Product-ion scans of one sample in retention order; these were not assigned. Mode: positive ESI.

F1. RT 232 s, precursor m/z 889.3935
227.1004	159
342.1282	894
343.1325	136
359.1562	77
413.1659	67
413.2016	209
441.1953	475
442.1984	78
457.1549	97
528.1910	286
529.1951	64
554.2791	152
556.2192	69
599.2643	122
627.2593	999
628.2635	342
669.3127	70
703.3290	189
704.3313	77
740.3428	335
741.3456	166
889.3909	202

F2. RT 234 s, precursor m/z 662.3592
86.0970	333
143.1174	125
150.0576	369
171.1117	148
185.1637	999
186.1668	108
187.0704	386
213.1591	963
229.1177	146
263.1409	232
272.1582	151
281.2222	109
286.1396	370
300.1553	490
342.2008	234
371.2263	173
399.2226	699
400.2246	131
413.2389	149
449.2052	245
484.3117	210
512.3059	237

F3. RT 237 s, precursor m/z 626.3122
86.0974	127
136.0764	89
165.0537	56
182.0812	122
201.1231	152
213.0867	44
229.1171	187
230.1194	34
251.1024	45
297.1095	76
312.1276	41
312.1529	32
342.1991	47
383.1670	39
477.9882	34
478.9899	35
540.0041	42
541.0082	128
559.0250	51
622.0287	85
623.0290	999
624.0323	351

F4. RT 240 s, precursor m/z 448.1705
74.0614	32
137.0228	999
138.0261	85
141.1016	47
158.1285	42
159.1129	49
176.1375	44
194.0471	41
194.0806	975
195.0833	112
210.0756	263
211.0832	37
211.1076	232
212.1113	26
220.0616	39
238.0711	77
294.1436	47
312.1546	85

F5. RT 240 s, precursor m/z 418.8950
84.0825	100
86.0976	269
103.0572	41
120.0802	999
121.0852	75
129.1020	303
130.0863	81
136.0753	50
141.0683	40
147.1113	63
151.0922	36
196.1078	33
199.1801	68
201.1238	42
209.0927	55
218.1489	155
226.1230	42
233.1650	113
244.1307	48
274.0981	61
310.1844	33
390.2021	45

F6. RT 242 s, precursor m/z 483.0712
246.9933	112
291.0035	237
292.0121	79
304.0358	88
308.0109	117
309.0139	98
325.9492	999
326.9549	168
332.0316	344
333.0338	84
343.9606	82
347.0551	803
348.0610	537
349.0502	181
350.0454	123
364.9945	128
383.0067	416
384.0127	82
426.0110	236
465.0629	136
481.0786	70
483.0706	893

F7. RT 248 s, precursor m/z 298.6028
107.0140	50
109.0300	69
109.0740	66
136.0392	67
136.0766	31
137.0230	999
138.0251	48
141.1030	47
185.0736	31
192.0668	92
194.0437	59
213.0645	55
229.0605	96
230.0650	57
233.0933	37
240.0760	36
257.0767	67
258.0873	368
259.0883	90
269.1043	37
270.0858	61
280.1067	64

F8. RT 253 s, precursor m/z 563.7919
86.0982	250
104.0543	62
116.0694	76
120.0803	999
129.1018	496
130.0667	57
130.1046	61
159.0929	319
170.0589	135
187.1414	69
188.0693	104
199.1821	67
201.1182	73
226.1172	134
233.1638	550
234.1674	90
240.1327	78
244.1263	181
261.1587	287
262.1665	74
345.1719	57
491.2465	98

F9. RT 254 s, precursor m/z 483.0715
86.0966	90
120.0802	999
129.1042	141
219.1506	84
223.1069	113
233.1649	299
291.0052	259
304.0413	199
309.0170	109
325.9501	544
326.9539	110
332.0310	161
346.0505	92
347.0550	507
348.0658	322
349.0573	136
350.0492	94
365.0001	112
383.0076	368
384.0130	81
426.0167	165
483.0695	553

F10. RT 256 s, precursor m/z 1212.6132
199.1808	105
227.1747	285
233.1282	133
317.1447	95
340.2593	129
376.1521	238
441.3053	132
506.3317	113
524.3427	155
543.3112	119
557.2253	738
558.2283	251
621.3657	118
638.3851	280
639.3846	201
656.3989	504
657.3995	191
671.2671	247
672.2704	113
873.3676	109
1031.5403	118
1212.6146	999

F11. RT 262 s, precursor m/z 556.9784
84.0819	53
86.0975	208
103.0541	48
120.0812	999
121.0832	114
129.1021	450
167.1176	46
187.1438	189
199.1806	90
209.0926	37
215.1383	84
219.1341	36
226.1190	77
227.1754	41
233.1645	532
234.1680	82
244.1293	89
261.1594	150
274.1031	69
345.1405	59
473.2320	41
539.2841	39

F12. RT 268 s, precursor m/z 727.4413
130.0644	106
159.0918	999
160.0952	425
170.0605	123
215.1371	167
216.1014	159
243.1347	395
244.1375	260
277.1189	150
288.1348	200
289.1350	167
298.1197	99
299.1063	149
316.1298	488
317.1312	362
358.1427	201
429.2124	127
430.2147	220
465.1886	167
471.2304	117
482.2130	179
559.2618	161

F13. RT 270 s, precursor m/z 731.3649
86.0981	91
102.0565	51
183.1495	52
199.1821	93
201.1059	296
202.1050	38
211.1443	40
215.1401	44
227.1758	69
229.1009	390
230.1017	56
243.1341	93
261.1472	115
358.1431	999
359.1471	178
360.1400	52
374.2285	43
443.2353	46
471.2290	395
472.2306	110
584.3143	78
585.3127	51

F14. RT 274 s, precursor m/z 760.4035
86.0990	100
120.0815	530
215.1395	279
231.0965	164
233.1648	920
241.0847	118
243.1334	394
245.1858	230
259.0934	587
261.1592	999
262.1647	108
354.1682	128
372.1775	599
373.1793	105
390.2018	708
485.2687	181
491.2509	210
503.2763	116
519.2446	738
520.2531	146
604.3354	301
632.3267	352

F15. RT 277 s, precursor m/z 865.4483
86.0980	279
150.0593	147
205.0974	278
229.1189	321
263.1421	162
286.1402	272
300.1550	231
318.1802	999
319.1841	258
371.2283	289
389.2533	274
399.2252	301
417.2525	254
433.2093	180
449.2049	232
518.2986	182
546.2889	308
603.3130	346
688.4012	286
716.3965	323
717.4020	200
865.4454	746

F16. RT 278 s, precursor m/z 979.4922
262.1193	637
263.1237	134
286.1377	180
319.1394	999
320.1439	266
371.2283	132
399.2229	219
404.2273	233
415.1992	122
432.2242	777
433.2244	236
449.2078	123
531.2943	428
548.2734	201
643.3107	138
660.3322	247
661.3450	165
717.3570	185
802.4457	122
830.4404	334
831.4396	142
979.4944	978

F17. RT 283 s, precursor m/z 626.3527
70.0669	81
86.0983	64
110.0723	124
120.0801	62
129.1025	234
166.0613	88
177.0486	98
186.1246	82
199.1082	110
204.1355	66
227.1034	66
235.1192	310
264.1349	64
358.2101	126
363.1785	182
457.1836	71
526.2422	211
541.0104	91
554.5630	71
622.0312	87
623.0307	999
624.0342	250

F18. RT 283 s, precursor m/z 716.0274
129.1024	106
199.1799	82
214.1189	169
227.1752	171
228.1339	305
229.1405	57
270.1831	53
279.1713	101
299.2073	646
300.2106	92
327.2028	999
328.2060	112
341.2207	62
392.2514	91
395.2620	114
412.2949	316
413.2998	53
440.2874	563
441.2894	122
454.3002	55
525.3746	71
553.3716	303

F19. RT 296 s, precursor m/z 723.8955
86.0980	112
120.0812	795
121.0841	75
175.1196	163
201.1235	205
229.1186	131
233.1650	999
234.1698	130
259.0948	85
261.1604	409
262.1658	75
288.2035	102
300.1530	94
376.1874	675
377.1904	207
401.2875	105
587.3502	348
588.3593	93
618.3141	68
700.4344	254
701.4352	125
723.8950	78

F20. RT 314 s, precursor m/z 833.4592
186.1242	53
199.1801	51
201.1063	114
214.1169	91
227.1767	84
229.1000	100
279.1707	50
286.1212	88
327.2043	82
343.1438	644
344.1463	122
392.2534	71
414.2188	356
415.2220	73
442.2120	999
443.2155	272
444.2111	67
527.3004	54
555.2967	616
556.2982	203
668.3801	166
669.3819	91

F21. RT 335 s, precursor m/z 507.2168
220.0417	80
283.1678	66
290.1222	308
291.1244	77
316.1368	924
317.1401	244
318.1342	103
323.0699	422
324.0705	97
337.0836	260
338.0904	62
344.1301	79
349.0863	191
350.0899	105
362.1426	999
363.1440	230
364.1426	63
418.1610	151
419.1624	731
420.1685	255
421.1635	60
465.1675	100

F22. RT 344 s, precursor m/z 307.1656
114.1282	54
137.0228	999
138.0282	60
192.0659	124
307.1678	130

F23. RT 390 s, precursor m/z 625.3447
393.9697	31
413.9762	24
475.9932	32
477.9905	47
540.0069	125
541.0090	23
558.0150	49
622.0287	999
623.0311	248

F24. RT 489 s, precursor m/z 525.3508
525.3500	999
525.8508	788

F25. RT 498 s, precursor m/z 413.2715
413.2722	999

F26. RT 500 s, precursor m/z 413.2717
413.2725	999

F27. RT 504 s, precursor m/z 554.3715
299.1891	41
554.3710	999

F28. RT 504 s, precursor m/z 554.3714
340.3253	45
554.3718	999

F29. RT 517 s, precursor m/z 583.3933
303.2287	149
304.2335	51
583.3937	999

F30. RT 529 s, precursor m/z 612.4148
612.4148	999

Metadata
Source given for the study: food metagenome
Mass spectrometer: maXis
Method: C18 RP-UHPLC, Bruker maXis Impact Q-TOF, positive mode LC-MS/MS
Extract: ethanol
Material: food and beverage
Study: Global Foodomics dataset 3500
Accession: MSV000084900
